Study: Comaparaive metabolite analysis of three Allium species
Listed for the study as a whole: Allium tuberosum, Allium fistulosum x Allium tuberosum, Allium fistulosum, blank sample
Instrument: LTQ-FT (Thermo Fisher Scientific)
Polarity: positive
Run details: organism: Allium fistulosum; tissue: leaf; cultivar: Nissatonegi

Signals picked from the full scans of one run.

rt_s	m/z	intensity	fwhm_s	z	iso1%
457	810.373	3.3e4	44	1	45
457	410.074	3.1e4	22	-	-
457	610.210	2.5e4	32	-	-
457	332.119	2.3e4	19	-	-
457	410.038	2.0e4	12	-	-
457	629.192	1.7e4	19	-	-
459	380.032	8.9e4	40	-	-
460	609.258	3.4e4	75	-	-
460	193.554	2.8e4	39	-	-
460	315.093	2.7e4	8	-	-
460	612.207	2.6e4	40	-	-
460	1103.700	1.6e4	17	-	-
460	1146.748	1.6e4	14	-	-
462	406.138	4.0e4	62	-	-
462	332.119	2.2e4	38	-	-
464	609.290	5.2e4	41	-	-
464	611.286	2.9e4	85	-	-
464	1119.723	2.7e4	51	-	-
464	1147.751	2.1e4	12	-	-
464	603.593	2.1e4	26	-	-
465	397.042	8.6e4	70	-	-
465	438.069	5.0e4	75	-	-
465	554.175	3.6e4	141	-	-
467	195.088	3.1e4	27	-	-
467	628.194	2.3e4	58	-	-
469	605.137	7.4e4	70	-	-
470	398.046	1.8e4	10	-	-
472	241.074	1.7e4	29	-	-
472	482.153	1.6e4	15	-	-
474	391.284	2.5e4	158	-	-
474	481.156	2.0e4	41	-	-
474	538.148	1.8e4	19	-	-
474	209.102	1.5e4	10	-	-
477	379.967	4.0e4	53	-	-
477	195.088	3.2e4	83	-	-
477	454.040	3.1e4	27	-	-
477	646.067	2.0e4	11	-	-
478	437.973	2.1e4	14	-	-
478	277.088	1.8e4	18	-	-
478	906.428	1.6e4	19	-	-
478	215.848	1.6e4	18	-	-
480	1118.720	4.3e4	33	-	-
480	540.612	2.5e4	11	-	-
480	810.933	2.2e4	244	-	-
480	647.075	1.9e4	18	-	-
482	455.048	6.3e4	32	-	-
482	329.006	3.4e4	24	-	-
482	315.093	2.8e4	90	-	-
482	350.053	2.5e4	34	-	-
482	226.128	1.9e4	23	-	-
482	438.980	1.6e4	19	-	-
483	209.102	2.2e4	9	-	-
485	797.164	2.7e4	38	-	-
485	810.433	2.5e4	34	-	-
486	588.062	2.7e4	49	-	-
486	376.042	2.4e4	160	-	-
488	266.234	3.0e4	10	-	-
488	663.143	2.4e4	29	-	-
490	235.181	1.1e5	8	-	-
490	443.048	4.1e4	53	-	-
491	193.554	2.5e4	13	-	-
491	340.109	2.0e4	8	-	-
491	209.102	1.8e4	13	-	-
491	610.294	1.6e4	75	-	-
493	226.128	2.0e4	52	-	-
493	269.813	1.5e4	15	-	-
495	178.053	4.2e4	10	-	-
496	249.206	5.7e4	57	1	22
496	604.129	2.4e4	43	-	-
496	474.130	1.7e4	27	-	-
498	322.969	1.4e4	13	-	-
501	398.045	1.5e4	10	-	-
503	380.974	1.8e4	12	-	-
505	229.975	2.0e4	24	-	-
505	382.029	1.4e4	29	-	-
505	274.972	1.4e4	42	-	-
506	739.158	9.6e4	35	1	23
506	275.980	4.8e4	48	-	-
506	178.053	4.7e4	19	-	-
506	398.045	1.4e4	10	-	-
508	405.022	1.5e4	26	-	-
510	321.962	3.9e4	27	-	-
511	531.064	9.8e4	30	1	12
511	363.996	9.5e4	27	-	-
511	530.056	5.0e4	24	-	-
511	271.001	3.7e4	45	-	-
511	322.969	2.3e4	17	-	-
511	209.102	2.1e4	19	-	-
513	603.593	1.4e4	17	-	-
515	501.103	1.7e4	34	-	-
517	178.053	3.0e4	25	-	-
517	317.006	2.0e4	34	-	-
518	540.946	2.0e4	32	-	-
518	612.207	1.9e4	33	-	-
518	603.259	1.8e4	10	-	-
520	235.181	1.1e5	12	-	-
520	538.148	1.6e4	12	-	-
522	359.749	1.6e4	23	-	-
522	359.745	1.5e4	18	-	-
522	1146.751	1.5e4	56	1	48
523	193.554	1.9e4	17	-	-
527	235.181	1.0e5	7	-	-
527	266.232	3.6e4	33	-	-
528	275.981	2.1e4	15	-	-
528	294.264	2.0e4	23	-	-
528	182.985	1.6e4	27	-	-
530	287.221	1.4e4	41	-	-
533	209.102	2.1e4	13	-	-
533	610.210	1.5e4	41	-	-
533	811.377	1.3e4	88	-	-
538	235.180	1.0e5	12	-	-
538	193.554	2.4e4	29	-	-
538	508.188	1.5e4	126	-	-
540	224.186	1.7e4	107	-	-
543	224.012	3.9e4	25	-	-
543	182.985	1.7e4	14	-	-
543	178.053	1.6e4	34	-	-
545	266.232	3.6e4	7	1	21
548	249.206	3.7e4	10	-	-
550	349.045	2.4e4	40	-	-
550	269.812	1.4e4	46	-	-
552	539.607	1.4e4	12	-	-
553	609.259	3.0e4	98	-	-
553	540.612	2.3e4	75	-	-
555	609.290	4.4e4	171	-	-
557	182.985	2.2e4	7	-	-
559	235.181	9.4e4	9	-	-
561	224.012	3.0e4	11	-	-
562	812.415	1.5e4	26	-	-
564	274.006	2.7e4	39	-	-
564	294.264	2.1e4	58	-	-
564	193.554	1.8e4	19	-	-
564	182.985	1.8e4	14	-	-
568	235.180	1.1e5	28	-	-
568	481.156	1.5e4	48	-	-
573	537.149	4.3e4	80	-	-
573	268.061	1.4e4	53	-	-
574	249.206	3.7e4	7	-	-
574	178.053	1.6e4	14	-	-
574	625.274	1.4e4	35	-	-
579	182.985	1.7e4	15	-	-
581	235.180	1.1e5	13	-	-
581	195.088	3.1e4	27	-	-
583	249.207	3.0e4	7	-	-
586	178.053	1.6e4	10	-	-
588	266.232	4.6e4	33	-	-
589	249.206	4.1e4	37	-	-
589	555.174	1.8e4	22	-	-
589	198.185	1.5e4	18	-	-
589	228.990	1.4e4	13	-	-
591	332.119	1.4e4	51	-	-
596	178.053	1.9e4	7	-	-
598	232.980	1.4e4	15	-	-
598	315.093	1.4e4	17	-	-
599	182.985	1.7e4	15	-	-
606	250.991	3.2e4	28	-	-
611	786.325	8.3e4	8	-	-
611	356.098	6.5e4	7	-	-
611	426.252	5.6e4	8	-	-
611	319.004	5.3e4	8	-	-
611	1495.686	3.0e4	15	-	-
614	195.087	3.1e4	35	-	-
614	198.185	1.7e4	22	-	-
620	274.006	2.8e4	12	-	-
621	609.258	2.6e4	71	-	-
621	315.093	1.4e4	15	-	-
623	236.184	1.7e4	21	-	-
623	182.985	1.7e4	21	-	-
623	406.138	1.5e4	64	-	-
625	195.088	2.9e4	12	-	-
625	224.186	1.7e4	70	-	-
626	332.977	1.8e4	19	-	-
626	198.185	1.3e4	7	-	-
628	329.006	2.8e4	20	-	-
628	437.972	1.8e4	14	-	-
628	906.427	1.6e4	12	-	-
630	379.001	1.4e4	22	-	-
631	484.050	1.6e4	10	-	-
633	266.232	3.4e4	21	-	-
633	256.139	3.1e4	14	-	-
633	239.112	3.0e4	7	-	-
633	612.207	1.3e4	14	-	-
635	208.064	1.4e4	37	-	-
638	235.181	8.9e4	7	1	18
638	224.012	2.8e4	24	-	-
638	250.990	2.1e4	24	-	-
638	198.185	1.4e4	19	-	-
642	294.264	1.7e4	27	-	-
642	349.045	1.5e4	24	-	-
643	1119.722	2.1e4	96	-	-
645	582.206	1.4e4	41	-	-
649	235.180	1.0e5	5	-	-
649	391.284	2.5e4	151	-	-
649	182.081	2.3e4	32	-	-
650	508.188	1.4e4	43	-	-
654	274.007	4.2e4	12	-	-
654	224.012	3.1e4	23	-	-
654	250.990	2.7e4	17	-	-
655	182.985	1.7e4	40	-	-
657	198.185	1.4e4	94	-	-
659	266.233	3.1e4	10	-	-
662	228.990	1.3e4	27	-	-
664	195.088	2.8e4	44	-	-
664	464.129	1.4e4	64	-	-
665	810.894	1.9e4	8	-	-
665	628.194	1.8e4	94	-	-
667	266.232	3.6e4	39	-	-
667	232.980	1.8e4	17	-	-
669	380.033	4.2e4	10	-	-
670	274.006	4.3e4	20	-	-
670	332.134	3.3e4	13	-	-
672	235.180	1.1e5	18	-	-
672	224.012	3.5e4	17	-	-
672	227.983	1.5e4	33	-	-
674	250.990	2.6e4	15	-	-
678	274.006	4.4e4	10	-	-
678	182.081	2.1e4	27	-	-
678	540.612	2.1e4	108	-	-
684	376.042	1.7e4	73	-	-
686	193.554	6.8e4	14	-	-
686	209.102	4.5e4	9	-	-
686	350.053	4.3e4	20	-	-
686	604.130	1.9e4	12	-	-
687	349.045	8.4e4	20	-	-
687	226.128	7.3e4	14	-	-
689	417.197	1.1e5	9	-	-
689	277.088	1.1e5	12	2	25
689	443.652	5.4e4	9	-	-
689	533.223	3.6e4	7	-	-
689	309.027	2.2e4	16	-	-
689	533.166	2.2e4	7	-	-
689	1146.753	2.1e4	18	-	-
689	540.170	2.1e4	9	-	-
689	609.299	1.9e4	25	1	47
689	444.146	1.8e4	7	-	-
689	487.160	1.6e4	11	-	-
689	470.098	1.4e4	11	-	-
691	651.747	8.5e4	9	1	68
691	380.032	7.8e4	175	-	-
691	516.114	5.8e4	12	-	-
691	517.122	5.4e4	12	-	-
691	662.135	4.5e4	12	-	-
691	256.575	3.6e4	11	-	-
691	390.176	3.1e4	12	-	-
691	182.081	2.7e4	16	-	-
691	436.170	2.6e4	9	-	-
691	454.040	2.6e4	16	-	-
691	540.218	2.0e4	9	-	-
691	610.294	1.7e4	25	-	-
693	209.102	1.0e5	11	-	-
693	193.554	4.8e4	14	-	-
693	308.019	3.8e4	18	-	-
693	810.934	2.2e4	28	-	-
696	274.006	3.5e4	20	-	-
700	195.088	2.5e4	12	-	-
700	223.108	2.1e4	30	-	-
702	274.006	4.7e4	7	-	-
704	250.990	2.7e4	50	-	-
704	173.128	1.7e4	9	-	-
706	224.012	3.5e4	12	-	-
706	182.081	3.0e4	19	-	-
707	810.431	2.0e4	19	-	-
707	227.983	1.5e4	21	-	-
709	173.128	4.8e4	7	-	-
711	195.087	3.1e4	22	-	-
712	235.181	9.8e4	8	-	-
712	611.166	2.1e4	58	-	-
712	540.946	2.0e4	35	-	-
714	538.147	1.9e4	15	-	-
714	132.102	1.5e4	9	-	-
716	359.740	1.8e4	10	-	-
716	142.097	1.3e4	29	-	-
716	1103.700	1.3e4	22	-	-
717	232.980	1.4e4	44	-	-
719	274.006	6.1e4	29	-	-
719	1495.691	1.4e4	15	-	-
722	208.064	9.1e4	5	-	-
724	253.128	3.1e4	7	-	-
724	195.088	2.6e4	10	-	-
732	224.011	4.3e4	40	-	-
736	266.232	3.2e4	14	-	-
736	182.985	2.5e4	10	-	-
736	228.990	2.4e4	9	-	-
736	142.097	1.9e4	24	-	-
736	278.985	1.7e4	19	-	-
736	306.999	1.4e4	19	-	-
738	173.128	5.2e4	7	-	-
738	195.087	2.5e4	27	-	-
741	182.081	5.9e4	5	-	-
741	656.224	1.6e4	26	-	-
743	132.102	3.7e4	8	-	-
743	594.223	2.2e4	10	-	-
743	376.031	1.5e4	8	-	-
744	223.108	1.1e5	8	-	-
744	380.300	3.3e4	8	-	-
744	268.101	2.3e4	7	-	-
744	811.376	1.4e4	20	-	-
746	182.082	2.2e4	7	-	-
748	798.285	1.8e4	29	-	-
748	610.293	1.6e4	33	-	-
749	380.300	2.7e4	5	-	-
751	224.011	4.9e4	5	-	-
751	781.258	2.3e4	29	-	-
751	582.206	1.8e4	82	-	-
753	666.243	3.7e4	7	-	-
753	610.210	1.7e4	29	-	-
756	224.011	5.2e4	29	-	-
758	235.180	1.0e5	16	1	20
758	274.006	6.2e4	25	-	-
758	250.990	2.1e4	12	-	-
760	294.264	1.6e4	14	-	-
763	540.611	1.8e4	12	-	-
765	810.373	3.6e4	351	-	-
767	132.102	6.1e4	7	-	-
769	173.129	6.7e4	10	-	-
769	380.300	4.3e4	10	-	-
769	910.336	3.4e4	12	-	-
769	382.206	2.8e4	10	-	-
769	612.207	1.9e4	16	-	-
774	142.097	1.9e4	25	-	-
778	235.180	1.1e5	18	-	-
778	319.988	2.3e4	9	-	-
783	796.270	7.2e4	18	1	31
783	337.088	6.2e4	17	-	-
783	779.243	4.8e4	18	-	-
783	508.188	1.5e4	19	-	-
787	781.259	5.9e4	7	-	-
787	142.097	2.5e4	28	-	-
787	540.611	2.5e4	21	-	-
787	227.983	2.1e4	101	-	-
789	195.088	2.7e4	43	-	-
789	268.061	1.5e4	30	-	-
791	249.206	3.7e4	70	-	-
791	539.616	1.6e4	20	-	-
792	232.980	1.6e4	51	-	-
792	268.139	1.3e4	13	-	-
794	319.988	2.3e4	9	-	-
794	179.037	1.7e4	7	-	-
796	236.184	2.2e4	48	-	-
796	278.985	1.4e4	46	-	-
798	266.232	4.4e4	39	-	-
798	142.097	2.2e4	14	-	-
798	389.111	1.6e4	34	-	-
799	224.012	4.5e4	7	-	-
799	295.138	2.2e4	10	-	-
799	312.165	2.1e4	8	-	-
799	250.991	1.6e4	52	-	-
801	274.006	8.6e4	37	-	-
801	195.087	2.1e4	5	-	-
808	378.039	1.3e4	37	-	-
809	282.154	6.6e4	9	-	-
809	224.185	1.7e4	80	-	-
813	268.061	1.6e4	25	-	-
813	539.609	1.5e4	16	-	-
815	142.097	2.8e4	16	-	-
815	294.264	2.1e4	57	-	-
818	539.625	1.5e4	62	-	-
822	265.128	3.5e4	9	-	-
822	200.562	3.4e4	7	-	-
822	310.186	2.9e4	9	-	-
822	360.132	2.0e4	11	-	-
822	363.061	1.6e4	9	-	-
826	266.233	3.2e4	18	-	-
826	241.074	1.8e4	20	-	-
826	438.051	1.4e4	13	-	-
827	378.040	1.3e4	13	-	-
829	306.999	4.8e4	29	-	-
829	249.206	3.4e4	58	-	-
829	209.128	2.2e4	7	-	-
833	270.155	7.6e4	9	-	-
833	253.128	4.3e4	11	-	-
835	224.012	5.6e4	29	-	-
838	539.613	2.0e4	14	-	-
840	274.006	7.1e4	46	-	-
844	224.185	1.4e4	28	-	-
845	224.012	5.2e4	9	-	-
847	142.097	3.4e4	36	-	-
849	227.983	2.6e4	14	-	-
849	195.087	2.4e4	28	-	-
849	810.430	2.3e4	13	-	-
849	294.263	2.0e4	12	-	-
849	1103.697	1.6e4	28	-	-
854	224.011	5.3e4	7	-	-
856	249.206	3.0e4	19	-	-
858	266.232	4.0e4	9	-	-
858	315.093	1.6e4	83	-	-
859	379.038	3.8e4	134	-	-
859	241.074	2.7e4	12	-	-
859	811.378	1.7e4	12	-	-
861	224.011	5.4e4	5	-	-
861	344.083	4.8e4	10	-	-
863	294.264	2.3e4	22	-	-
863	376.029	1.8e4	31	-	-
864	224.012	6.4e4	44	-	-
868	142.097	3.2e4	21	-	-
868	198.185	1.6e4	21	-	-
870	269.809	1.6e4	35	-	-
871	540.946	2.6e4	46	-	-
873	274.006	6.7e4	29	-	-
873	539.616	1.6e4	19	-	-
